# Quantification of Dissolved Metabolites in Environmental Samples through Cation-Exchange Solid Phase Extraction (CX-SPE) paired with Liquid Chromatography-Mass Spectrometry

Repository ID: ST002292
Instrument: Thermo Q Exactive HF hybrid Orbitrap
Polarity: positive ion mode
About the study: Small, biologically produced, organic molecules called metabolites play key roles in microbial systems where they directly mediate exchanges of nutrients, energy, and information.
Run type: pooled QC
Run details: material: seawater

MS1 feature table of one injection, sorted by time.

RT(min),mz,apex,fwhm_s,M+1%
6.83,262.143,4.0e4,4,-
6.83,407.050,3.4e4,134,-
6.83,279.159,3.2e4,27,-
6.83,167.082,3.1e4,25,-
6.83,247.166,3.0e4,15,-
6.84,108.045,2.6e4,11,-
6.84,229.155,2.4e4,8,-
6.84,324.077,1.9e4,10,-
6.86,144.081,2.3e4,17,-
6.87,240.109,2.6e4,12,-
6.87,550.709,2.6e4,49,-
6.87,124.040,2.3e4,73,-
6.87,179.064,2.1e4,31,-
6.87,302.138,1.8e4,8,-
6.87,114.055,1.7e4,9,-
6.87,185.129,1.7e4,6,-
6.89,225.207,1.6e5,106,-
6.89,420.121,1.2e5,86,-
6.89,112.062,5.8e4,17,-
6.89,396.169,3.8e4,93,-
6.89,411.260,2.5e4,32,-
6.89,170.027,2.2e4,14,-
6.89,97.051,2.1e4,13,-
6.89,90.056,1.8e4,8,-
6.89,493.327,1.7e4,16,-
6.90,133.032,8.9e4,10,-
6.90,104.053,3.2e4,9,-
6.90,430.020,2.1e4,8,-
6.90,255.091,2.0e4,10,-
6.90,512.504,1.9e4,13,-
6.90,304.176,1.7e4,7,-
6.92,340.123,2.4e4,10,-
6.92,366.211,1.9e4,5,-
6.92,209.069,1.9e4,12,-
6.92,504.125,1.7e4,10,-
6.94,60.082,4.4e4,15,-
6.94,130.061,2.0e4,50,-
6.94,506.040,2.0e4,6,-
6.94,132.056,1.7e4,7,-
6.95,148.112,2.5e4,28,-
6.95,78.956,2.2e4,42,-
6.95,198.112,2.0e4,22,-
6.95,227.154,2.0e4,20,-
6.97,93.022,2.2e5,86,-
6.97,148.097,3.2e4,13,-
6.98,422.203,2.5e4,45,-
6.98,140.986,1.8e4,30,-
7.00,251.223,2.5e4,57,-
7.00,137.082,2.4e4,7,-
7.00,222.113,2.2e4,35,-
7.00,217.107,2.1e4,8,-
7.00,431.385,2.0e4,10,-
7.01,199.181,9.1e4,41,-
7.01,410.184,4.0e4,75,-
7.01,280.121,3.2e4,118,-
7.01,539.227,2.4e4,24,-
7.01,202.108,1.9e4,5,-
7.01,477.226,1.9e4,9,-
7.01,523.232,1.8e4,6,-
7.01,136.076,1.8e4,10,-
7.03,96.064,1.2e5,213,-
7.03,133.064,4.1e4,42,-
7.03,61.062,3.0e4,35,-
7.03,139.073,2.5e4,12,-
7.03,318.300,2.0e4,32,-
7.03,160.108,1.7e4,7,-
7.03,151.050,1.7e4,16,-
7.03,100.087,1.7e4,15,-
7.05,527.188,2.7e4,35,-
7.05,156.102,2.2e4,17,-
7.05,406.056,2.1e4,14,-
7.06,93.034,2.0e4,8,-
7.08,126.077,3.2e4,7,-
7.08,98.097,2.8e4,43,-
7.09,613.246,2.8e4,46,-
7.09,196.097,1.7e4,9,-
7.11,202.155,5.7e4,17,-
7.11,329.280,4.1e4,58,-
7.11,87.100,2.5e4,11,-
7.11,441.136,2.1e4,7,-
7.11,251.985,1.7e4,6,-
7.12,96.058,1.9e4,14,-
7.12,161.096,1.9e4,21,-
7.12,112.040,1.8e4,7,-
7.12,163.050,1.8e4,6,-
7.14,61.068,1.8e4,10,-
7.14,352.172,1.8e4,7,-
7.15,146.081,5.4e4,24,-
7.15,111.044,4.0e4,28,-
7.15,157.170,2.0e4,22,-
7.17,87.094,1.4e5,12,-
7.17,128.070,9.6e4,15,-
7.17,168.063,3.3e4,10,-
7.17,284.197,2.2e4,10,-
7.19,232.044,2.6e4,11,-
7.19,505.121,2.6e4,53,-
7.19,93.034,2.3e4,16,-
7.20,512.504,1.9e4,12,-
7.22,314.042,4.4e4,15,-
7.22,326.056,3.6e4,17,-
